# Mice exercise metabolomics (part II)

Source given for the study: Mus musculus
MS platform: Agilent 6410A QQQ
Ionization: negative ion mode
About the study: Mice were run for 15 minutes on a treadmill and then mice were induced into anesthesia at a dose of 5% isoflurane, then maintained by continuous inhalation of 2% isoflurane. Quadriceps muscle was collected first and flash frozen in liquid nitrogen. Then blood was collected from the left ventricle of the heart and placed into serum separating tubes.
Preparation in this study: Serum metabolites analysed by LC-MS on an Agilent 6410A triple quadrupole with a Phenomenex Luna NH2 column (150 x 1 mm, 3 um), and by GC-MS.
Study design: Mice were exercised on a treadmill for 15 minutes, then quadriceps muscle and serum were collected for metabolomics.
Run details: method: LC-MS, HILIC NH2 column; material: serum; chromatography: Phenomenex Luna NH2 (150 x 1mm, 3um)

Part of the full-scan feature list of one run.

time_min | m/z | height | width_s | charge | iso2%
22.86 | 116.968 | 1.0e3 | 37 | - | -
22.87 | 195.819 | 1.4e3 | 17 | - | -
22.89 | 174.959 | 2.5e3 | 8 | - | -
22.89 | 249.043 | 2.1e3 | 33 | - | -
22.89 | 119.033 | 2.0e3 | 10 | - | -
22.89 | 272.888 | 1.5e3 | 12 | - | -
22.89 | 157.126 | 1.2e3 | 8 | - | -
22.89 | 253.021 | 1.1e3 | 5 | - | -
22.89 | 517.855 | 8.7e2 | 13 | - | -
22.91 | 195.814 | 1.7e3 | 24 | - | -
22.91 | 297.828 | 1.6e3 | 23 | - | -
22.91 | 372.972 | 1.4e3 | 7 | - | -
22.91 | 276.936 | 1.4e3 | 11 | - | -
22.91 | 257.827 | 1.1e3 | 10 | - | -
22.91 | 289.914 | 9.6e2 | 23 | - | -
22.92 | 173.961 | 2.9e3 | 6 | - | -
22.92 | 395.870 | 1.2e3 | 9 | - | -
22.94 | 337.902 | 2.0e3 | 8 | - | -
22.94 | 248.976 | 1.1e3 | 30 | - | -
22.96 | 160.847 | 1.8e3 | 44 | - | -
22.96 | 255.828 | 1.5e3 | 27 | - | -
22.96 | 198.961 | 1.2e3 | 18 | - | -
22.96 | 212.936 | 8.5e2 | 10 | - | -
22.97 | 260.926 | 1.5e3 | 54 | - | -
22.99 | 174.962 | 2.9e3 | 32 | - | -
22.99 | 332.921 | 2.0e3 | 95 | - | -
22.99 | 157.130 | 1.7e3 | 21 | - | -
23.01 | 209.940 | 1.8e3 | 29 | - | -
23.01 | 199.811 | 1.4e3 | 24 | - | -
23.01 | 264.957 | 9.6e2 | 7 | - | -
23.04 | 259.928 | 1.9e3 | 18 | - | -
23.04 | 197.815 | 1.8e3 | 8 | - | -
23.04 | 155.954 | 1.5e3 | 6 | - | -
23.04 | 174.066 | 8.6e2 | 14 | - | -
23.07 | 414.884 | 1.2e3 | 26 | - | -
23.07 | 274.883 | 1.0e3 | 12 | - | -
23.07 | 293.895 | 8.9e2 | 53 | - | -
23.09 | 198.957 | 1.1e3 | 14 | - | -
23.11 | 155.951 | 1.7e3 | 16 | - | -
23.11 | 156.948 | 1.4e3 | 11 | - | -
23.11 | 432.937 | 9.8e2 | 30 | - | -
23.12 | 174.958 | 2.6e3 | 11 | - | -
23.12 | 290.906 | 8.3e2 | 5 | - | -
23.14 | 314.911 | 2.5e3 | 40 | - | -
23.14 | 197.812 | 1.8e3 | 63 | - | -
23.14 | 193.060 | 1.3e3 | 73 | - | -
23.14 | 186.981 | 1.2e3 | 11 | - | -
23.14 | 248.979 | 1.0e3 | 37 | - | -
23.14 | 143.111 | 9.7e2 | 5 | - | -
23.16 | 249.040 | 2.0e3 | 8 | - | -
23.16 | 214.920 | 1.7e3 | 36 | - | -
23.16 | 272.886 | 1.5e3 | 10 | - | -
23.16 | 299.822 | 9.7e2 | 11 | - | -
23.16 | 116.967 | 9.5e2 | 32 | - | -
23.19 | 272.892 | 1.5e3 | 9 | - | -
23.19 | 395.873 | 1.2e3 | 29 | - | -
23.19 | 329.927 | 1.2e3 | 83 | - | -
23.19 | 115.082 | 1.1e3 | 29 | - | -
23.22 | 162.845 | 1.4e3 | 51 | - | -
23.22 | 198.960 | 1.0e3 | 20 | - | -
23.22 | 412.828 | 1.0e3 | 41 | - | -
23.22 | 230.925 | 8.8e2 | 9 | - | -
23.22 | 339.036 | 8.5e2 | 5 | - | -
23.24 | 257.931 | 2.6e3 | 51 | - | -
23.26 | 255.825 | 1.4e3 | 15 | - | -
23.26 | 211.937 | 9.9e2 | 44 | - | -
23.26 | 59.019 | 9.8e2 | 20 | - | -
23.26 | 219.849 | 9.7e2 | 23 | - | -
23.26 | 442.870 | 9.3e2 | 13 | - | -
23.26 | 439.875 | 8.9e2 | 8 | - | -
23.27 | 209.940 | 2.0e3 | 14 | - | -
23.27 | 119.032 | 1.7e3 | 6 | - | -
23.27 | 155.955 | 1.5e3 | 7 | - | -
23.29 | 297.826 | 1.3e3 | 16 | - | -
23.29 | 276.940 | 1.3e3 | 14 | - | -
23.29 | 143.115 | 9.1e2 | 20 | - | -
23.31 | 287.916 | 2.1e3 | 5 | - | -
23.31 | 156.951 | 1.6e3 | 32 | - | -
23.31 | 331.925 | 1.1e3 | 55 | - | -
23.31 | 318.893 | 8.0e2 | 7 | - | -
23.32 | 314.911 | 2.5e3 | 23 | - | -
23.32 | 195.818 | 1.5e3 | 13 | - | -
23.32 | 299.825 | 1.2e3 | 65 | - | -
23.34 | 285.105 | 1.7e3 | 14 | - | -
23.34 | 255.830 | 1.3e3 | 15 | - | -
23.34 | 209.071 | 1.1e3 | 32 | - | -
23.34 | 578.819 | 9.3e2 | 24 | - | -
23.34 | 256.245 | 8.7e2 | 24 | - | -
23.36 | 292.899 | 3.0e3 | 12 | - | -
23.36 | 364.897 | 2.4e3 | 13 | - | -
23.36 | 372.979 | 1.1e3 | 6 | - | -
23.37 | 199.007 | 2.0e3 | 24 | - | -
23.37 | 325.025 | 1.0e3 | 39 | - | -
23.39 | 366.892 | 1.6e3 | 69 | - | -
23.39 | 219.852 | 9.4e2 | 45 | - | -
23.41 | 397.872 | 1.5e3 | 8 | - | -
23.42 | 234.931 | 2.9e3 | 9 | - | -
23.42 | 370.873 | 1.0e3 | 65 | - | -
23.42 | 177.046 | 8.2e2 | 23 | - | -
23.44 | 318.898 | 8.6e2 | 13 | - | -
23.46 | 261.063 | 1.4e3 | 19 | - | -
23.47 | 310.908 | 2.5e3 | 51 | - | -
23.47 | 209.937 | 1.8e3 | 26 | - | -
23.47 | 442.874 | 9.9e2 | 49 | - | -
23.49 | 208.079 | 1.2e3 | 4 | - | -
23.52 | 311.915 | 1.8e3 | 84 | - | -
23.52 | 414.883 | 1.3e3 | 23 | - | -
23.52 | 193.057 | 1.1e3 | 29 | - | -
23.54 | 310.906 | 2.5e3 | 34 | - | -
23.54 | 332.920 | 1.9e3 | 45 | - | -
23.54 | 283.267 | 1.7e3 | 25 | - | -
23.54 | 329.925 | 9.7e2 | 8 | - | -
23.56 | 297.828 | 1.5e3 | 34 | - | -
23.56 | 157.126 | 1.5e3 | 24 | - | -
23.56 | 194.910 | 1.3e3 | 25 | - | -
23.56 | 198.958 | 1.1e3 | 14 | - | -
23.56 | 194.938 | 1.1e3 | 7 | - | -
23.57 | 272.889 | 1.4e3 | 18 | - | -
23.57 | 162.842 | 1.4e3 | 26 | - | -
23.57 | 331.922 | 1.2e3 | 27 | - | -
23.59 | 259.924 | 2.2e3 | 21 | - | -
23.59 | 160.845 | 1.6e3 | 26 | - | -
23.59 | 325.020 | 9.9e2 | 7 | - | -
23.59 | 186.977 | 8.3e2 | 16 | - | -
23.61 | 338.991 | 1.1e3 | 16 | - | -
23.62 | 440.877 | 2.0e3 | 97 | - | -
23.62 | 256.240 | 9.8e2 | 31 | - | -
23.66 | 174.958 | 3.1e3 | 10 | - | -
23.66 | 364.893 | 2.7e3 | 34 | - | -
23.66 | 335.907 | 2.5e3 | 145 | - | -
23.66 | 314.910 | 2.5e3 | 43 | - | -
23.66 | 285.102 | 1.6e3 | 21 | - | -
23.66 | 219.847 | 1.1e3 | 25 | - | -
23.67 | 214.919 | 1.8e3 | 42 | - | -
23.67 | 487.284 | 9.7e2 | 30 | - | -
23.69 | 398.867 | 9.9e2 | 24 | - | -
23.71 | 199.003 | 2.4e3 | 21 | - | -
23.71 | 260.923 | 1.6e3 | 27 | - | -
23.71 | 257.822 | 1.3e3 | 23 | - | -
23.72 | 287.916 | 2.3e3 | 43 | - | -
23.72 | 380.910 | 9.8e2 | 56 | - | -
23.74 | 249.042 | 2.3e3 | 38 | - | -
23.76 | 96.974 | 1.1e3 | 39 | - | -
23.79 | 337.901 | 2.3e3 | 27 | - | -
23.79 | 259.926 | 2.0e3 | 5 | - | -
23.81 | 59.017 | 9.6e2 | 19 | - | -
23.82 | 257.928 | 2.4e3 | 29 | - | -
23.82 | 261.060 | 1.6e3 | 24 | - | -
23.82 | 196.909 | 1.4e3 | 55 | - | -
23.82 | 116.966 | 1.0e3 | 28 | - | -
23.86 | 176.051 | 1.8e3 | 19 | - | -
23.86 | 325.023 | 1.0e3 | 21 | - | -
23.87 | 157.128 | 1.9e3 | 17 | - | -
23.87 | 272.889 | 1.5e3 | 7 | - | -
23.89 | 174.960 | 2.6e3 | 16 | - | -
23.89 | 160.847 | 1.2e3 | 16 | - | -
23.89 | 274.883 | 1.2e3 | 32 | - | -
23.89 | 257.826 | 1.1e3 | 9 | - | -
23.89 | 285.054 | 8.3e2 | 10 | - | -
23.91 | 173.961 | 3.1e3 | 27 | - | -
23.91 | 397.869 | 1.5e3 | 42 | - | -
23.91 | 230.920 | 1.1e3 | 36 | - | -
23.91 | 274.886 | 1.1e3 | 13 | - | -
23.91 | 289.914 | 1.0e3 | 44 | - | -
23.91 | 414.888 | 1.0e3 | 14 | - | -
23.91 | 253.020 | 9.9e2 | 14 | - | -
23.92 | 313.914 | 1.4e3 | 17 | - | -
23.92 | 255.825 | 1.4e3 | 34 | - | -
23.92 | 260.926 | 1.2e3 | 6 | - | -
23.92 | 198.959 | 1.2e3 | 12 | - | -
23.92 | 96.974 | 1.1e3 | 18 | - | -
23.92 | 248.048 | 8.1e2 | 16 | - | -
23.94 | 171.141 | 1.0e3 | 13 | - | -
23.94 | 329.927 | 9.9e2 | 24 | - | -
23.96 | 395.871 | 1.2e3 | 14 | - | -
23.96 | 442.873 | 1.0e3 | 19 | - | -
23.96 | 193.061 | 1.0e3 | 7 | - | -
23.97 | 261.063 | 1.6e3 | 15 | - | -
23.97 | 196.911 | 1.3e3 | 13 | - | -
23.99 | 518.859 | 9.7e2 | 7 | - | -
24.01 | 765.102 | 2.7e3 | 16 | 2 | -
24.02 | 156.951 | 1.4e3 | 19 | - | -
24.02 | 352.862 | 1.2e3 | 41 | - | -
24.02 | 186.981 | 1.1e3 | 11 | - | -
24.02 | 439.881 | 9.9e2 | 102 | - | -
24.02 | 372.974 | 9.8e2 | 45 | - | -
24.04 | 310.906 | 2.2e3 | 7 | - | -
24.04 | 311.913 | 1.7e3 | 33 | - | -
24.04 | 432.933 | 1.1e3 | 8 | - | -
24.04 | 297.829 | 1.0e3 | 8 | - | -
24.04 | 256.241 | 8.1e2 | 7 | - | -
24.06 | 174.961 | 2.7e3 | 8 | - | -
24.06 | 276.936 | 1.5e3 | 44 | - | -
24.06 | 194.909 | 1.3e3 | 8 | - | -
24.06 | 370.873 | 9.4e2 | 7 | - | -
24.06 | 318.891 | 8.6e2 | 36 | - | -
24.07 | 174.959 | 2.7e3 | 8 | - | -
24.07 | 313.910 | 1.6e3 | 8 | - | -
24.07 | 297.824 | 1.2e3 | 8 | - | -
24.07 | 414.882 | 1.1e3 | 10 | - | -
24.09 | 259.926 | 1.8e3 | 14 | - | -
24.09 | 283.269 | 1.7e3 | 20 | - | -
24.09 | 155.951 | 1.7e3 | 44 | - | -
24.09 | 338.901 | 1.7e3 | 64 | - | -
24.09 | 199.808 | 9.7e2 | 30 | - | -
24.09 | 171.144 | 8.8e2 | 6 | - | -
24.11 | 337.904 | 2.2e3 | 15 | - | -
24.11 | 285.102 | 1.4e3 | 6 | - | -
24.11 | 299.825 | 1.0e3 | 20 | - | -
24.11 | 198.958 | 9.0e2 | 7 | - | -
24.12 | 364.893 | 2.4e3 | 6 | - | -
24.12 | 329.931 | 1.2e3 | 10 | - | -
24.12 | 398.865 | 1.0e3 | 20 | - | -
24.12 | 143.110 | 9.1e2 | 8 | - | -
24.19 | 318.933 | 9.4e2 | 8 | - | -
24.27 | 1040.040 | 1.4e3 | 4 | - | -
24.27 | 380.911 | 8.5e2 | 7 | - | -
24.29 | 234.928 | 3.1e3 | 18 | - | -
24.29 | 257.928 | 2.3e3 | 13 | - | -
24.29 | 160.845 | 1.2e3 | 12 | - | -
24.29 | 209.072 | 1.0e3 | 27 | - | -
24.29 | 299.824 | 9.3e2 | 8 | - | -
24.31 | 440.878 | 2.2e3 | 74 | - | -
24.31 | 337.906 | 2.1e3 | 6 | - | -
24.31 | 261.066 | 1.5e3 | 8 | - | -
24.31 | 195.819 | 1.1e3 | 12 | - | -
24.31 | 253.022 | 8.9e2 | 14 | - | -
24.32 | 338.901 | 1.8e3 | 11 | - | -
24.32 | 370.873 | 9.7e2 | 13 | - | -
24.34 | 173.968 | 3.1e3 | 14 | - | -
24.34 | 474.850 | 2.1e3 | 11 | - | -
24.34 | 199.007 | 2.0e3 | 5 | - | -
24.34 | 397.869 | 1.3e3 | 6 | - | -
24.34 | 274.887 | 1.1e3 | 8 | - | -
24.34 | 289.918 | 9.9e2 | 6 | - | -
24.34 | 395.878 | 9.7e2 | 11 | - | -
24.34 | 162.849 | 9.3e2 | 14 | - | -
24.36 | 335.912 | 2.2e3 | 11 | - | -
24.36 | 214.918 | 1.9e3 | 30 | - | -
24.36 | 96.978 | 1.3e3 | 11 | - | -
24.36 | 325.028 | 1.1e3 | 8 | - | -
24.36 | 248.049 | 8.0e2 | 12 | - | -
24.37 | 195.815 | 1.4e3 | 15 | - | -
24.37 | 414.885 | 1.2e3 | 12 | - | -
24.41 | 199.004 | 2.5e3 | 7 | - | -
24.41 | 176.050 | 2.0e3 | 26 | - | -
24.41 | 397.865 | 1.4e3 | 9 | - | -
24.41 | 186.977 | 1.1e3 | 30 | - | -
24.41 | 325.021 | 1.1e3 | 6 | - | -
24.41 | 318.892 | 1.1e3 | 9 | - | -
24.41 | 59.018 | 9.7e2 | 39 | - | -
24.42 | 197.813 | 2.1e3 | 27 | - | -
24.42 | 196.908 | 1.5e3 | 12 | - | -
24.42 | 290.909 | 9.5e2 | 38 | - | -
24.42 | 329.931 | 9.4e2 | 8 | - | -
24.44 | 177.049 | 9.2e2 | 19 | - | -
24.46 | 310.906 | 2.3e3 | 30 | - | -
24.46 | 156.950 | 1.4e3 | 30 | - | -
24.46 | 476.843 | 9.1e2 | 29 | - | -
24.47 | 198.958 | 1.1e3 | 33 | - | -
24.47 | 171.143 | 9.1e2 | 17 | - | -
24.47 | 211.937 | 8.9e2 | 25 | - | -
24.47 | 219.850 | 8.6e2 | 41 | - | -
24.49 | 209.939 | 1.8e3 | 18 | - | -
24.49 | 456.838 | 1.1e3 | 74 | - | -
24.49 | 116.967 | 9.6e2 | 24 | - | -
24.51 | 196.911 | 1.4e3 | 5 | - | -
24.51 | 160.849 | 1.3e3 | 49 | - | -
24.52 | 397.871 | 1.7e3 | 30 | - | -
24.52 | 261.063 | 1.6e3 | 44 | - | -
24.52 | 162.844 | 1.4e3 | 41 | - | -
24.52 | 255.827 | 1.3e3 | 26 | - | -
24.52 | 442.875 | 1.1e3 | 70 | - | -
24.52 | 299.825 | 1.0e3 | 12 | - | -
24.52 | 439.880 | 8.9e2 | 18 | - | -
24.52 | 212.933 | 8.2e2 | 21 | - | -
24.54 | 174.960 | 2.7e3 | 34 | - | -
24.56 | 119.032 | 2.1e3 | 18 | - | -
24.56 | 325.024 | 1.0e3 | 12 | - | -
24.57 | 199.007 | 3.0e3 | 12 | - | -
24.57 | 337.904 | 2.2e3 | 61 | - | -
24.57 | 191.024 | 1.3e3 | 26 | - | -
24.57 | 329.931 | 1.1e3 | 13 | - | -
24.59 | 272.893 | 1.8e3 | 18 | - | -
24.59 | 134.980 | 8.2e2 | 12 | - | -
24.61 | 234.926 | 2.9e3 | 13 | - | -
24.62 | 487.288 | 1.0e3 | 42 | - | -
24.64 | 283.270 | 1.8e3 | 41 | 1 | -
24.64 | 156.953 | 1.6e3 | 52 | - | -
24.64 | 293.897 | 9.0e2 | 14 | - | -
24.64 | 248.982 | 8.7e2 | 13 | - | -
24.64 | 285.057 | 8.2e2 | 9 | - | -
24.66 | 337.900 | 2.1e3 | 17 | - | -
24.66 | 354.960 | 2.0e3 | 61 | - | -
24.66 | 332.921 | 1.7e3 | 29 | - | -
24.66 | 380.911 | 1.1e3 | 57 | - | -
24.66 | 193.062 | 1.0e3 | 26 | - | -
24.67 | 208.077 | 1.4e3 | 34 | - | -
24.67 | 623.932 | 1.2e3 | 13 | - | -
24.69 | 474.848 | 2.1e3 | 40 | - | -
24.69 | 249.044 | 2.1e3 | 17 | - | -
24.69 | 96.973 | 1.5e3 | 30 | - | -
24.69 | 194.942 | 9.5e2 | 12 | - | -
24.71 | 259.928 | 2.2e3 | 19 | - | -
24.72 | 521.987 | 2.3e3 | 20 | 1 | -
24.72 | 354.963 | 2.0e3 | 31 | - | -
24.72 | 194.911 | 1.3e3 | 5 | - | -
24.72 | 274.889 | 1.2e3 | 25 | - | -
24.72 | 143.113 | 1.1e3 | 32 | - | -
24.74 | 432.940 | 1.3e3 | 55 | - | -
24.74 | 248.976 | 1.2e3 | 30 | - | -
24.74 | 313.911 | 1.1e3 | 12 | - | -
24.74 | 115.081 | 9.0e2 | 23 | - | -
24.76 | 260.927 | 1.3e3 | 18 | - | -
24.76 | 518.854 | 1.1e3 | 68 | - | -
24.76 | 96.977 | 1.1e3 | 22 | - | -
24.76 | 289.914 | 1.1e3 | 27 | - | -
24.77 | 314.910 | 2.7e3 | 45 | - | -
24.81 | 338.903 | 1.8e3 | 18 | - | -
24.81 | 195.818 | 1.8e3 | 27 | - | -
24.81 | 372.973 | 9.0e2 | 19 | - | -
24.82 | 257.932 | 2.8e3 | 27 | - | -
24.82 | 249.046 | 2.0e3 | 7 | - | -
24.82 | 272.889 | 1.5e3 | 45 | - | -
24.82 | 191.029 | 1.3e3 | 7 | - | -
24.82 | 257.826 | 1.1e3 | 38 | - | -
24.82 | 398.867 | 1.1e3 | 26 | - | -
24.86 | 311.915 | 1.8e3 | 39 | - | -
24.86 | 313.916 | 1.5e3 | 28 | - | -
24.86 | 299.828 | 1.1e3 | 29 | - | -
24.86 | 339.038 | 1.0e3 | 10 | - | -
24.87 | 331.925 | 1.4e3 | 75 | - | -
24.87 | 255.826 | 1.3e3 | 19 | - | -
24.87 | 186.981 | 1.2e3 | 49 | - | -
24.87 | 196.909 | 1.2e3 | 23 | - | -
24.87 | 370.875 | 1.0e3 | 44 | - | -
24.89 | 174.962 | 3.1e3 | 31 | - | -
24.89 | 199.007 | 2.6e3 | 31 | - | -
24.89 | 253.029 | 1.3e3 | 10 | - | -
24.89 | 157.131 | 1.2e3 | 10 | - | -
24.89 | 325.027 | 1.1e3 | 11 | 1 | 48
24.91 | 500.842 | 8.9e2 | 54 | - | -
24.92 | 578.820 | 9.6e2 | 85 | 1 | -
24.92 | 143.114 | 9.1e2 | 26 | - | -
24.94 | 214.920 | 1.7e3 | 24 | - | -
24.94 | 297.829 | 1.6e3 | 74 | - | -
24.94 | 116.964 | 1.0e3 | 11 | - | -
24.96 | 191.023 | 1.1e3 | 4 | - | -
24.97 | 248.976 | 8.8e2 | 11 | - | -
24.99 | 119.036 | 2.4e3 | 21 | - | -
24.99 | 287.915 | 1.9e3 | 5 | - | -
24.99 | 259.926 | 1.8e3 | 27 | - | -
24.99 | 260.923 | 1.4e3 | 10 | - | -
24.99 | 285.053 | 1.1e3 | 8 | - | -
25.02 | 157.128 | 1.7e3 | 19 | - | -
25.02 | 1040.036 | 1.0e3 | 42 | - | -
25.04 | 191.028 | 1.3e3 | 25 | - | -
25.04 | 398.865 | 9.9e2 | 7 | - | -
25.06 | 257.932 | 2.5e3 | 20 | - | -
25.06 | 249.044 | 2.2e3 | 13 | - | -
25.06 | 209.938 | 2.1e3 | 13 | - | -
25.06 | 255.830 | 1.3e3 | 9 | - | -
25.06 | 193.059 | 1.1e3 | 30 | - | -
25.06 | 289.915 | 1.0e3 | 17 | - | -
25.06 | 263.057 | 8.8e2 | 13 | - | -
25.07 | 287.920 | 2.0e3 | 7 | - | -
25.07 | 177.047 | 1.0e3 | 19 | - | -
25.09 | 397.870 | 1.4e3 | 43 | - | -
25.09 | 194.911 | 1.4e3 | 24 | - | -
25.09 | 325.023 | 1.1e3 | 17 | 1 | -
25.11 | 156.949 | 1.7e3 | 15 | - | -
25.11 | 366.893 | 1.5e3 | 73 | - | -
25.11 | 255.825 | 1.2e3 | 9 | - | -
25.11 | 230.919 | 9.3e2 | 13 | - | -
25.12 | 96.974 | 1.2e3 | 16 | - | -
25.12 | 293.901 | 9.1e2 | 10 | - | -
25.14 | 285.105 | 1.7e3 | 20 | - | -
25.14 | 261.060 | 1.7e3 | 24 | - | -
25.14 | 274.884 | 1.1e3 | 14 | - | -
25.16 | 398.870 | 1.1e3 | 19 | - | -
25.16 | 329.930 | 9.0e2 | 19 | - | -
25.16 | 318.899 | 9.0e2 | 16 | - | -
25.16 | 372.977 | 8.8e2 | 16 | - | -
25.16 | 59.021 | 8.2e2 | 28 | - | -
25.17 | 287.915 | 2.0e3 | 8 | - | -
25.17 | 119.032 | 1.6e3 | 8 | - | -
25.17 | 260.925 | 1.5e3 | 17 | - | -
25.17 | 199.811 | 1.0e3 | 27 | - | -
25.17 | 219.849 | 8.6e2 | 13 | - | -
25.17 | 705.994 | 8.2e2 | 63 | - | -
25.19 | 332.923 | 1.8e3 | 36 | - | -
25.19 | 212.938 | 8.6e2 | 13 | - | -
25.21 | 364.894 | 2.7e3 | 91 | - | -
25.21 | 313.914 | 1.5e3 | 23 | - | -
25.21 | 195.815 | 1.4e3 | 22 | - | -
25.21 | 198.959 | 1.1e3 | 28 | - | -
25.21 | 230.922 | 1.1e3 | 14 | - | -
25.21 | 115.082 | 1.0e3 | 17 | - | -
25.21 | 439.882 | 8.7e2 | 58 | - | -
25.24 | 197.813 | 1.7e3 | 26 | - | -
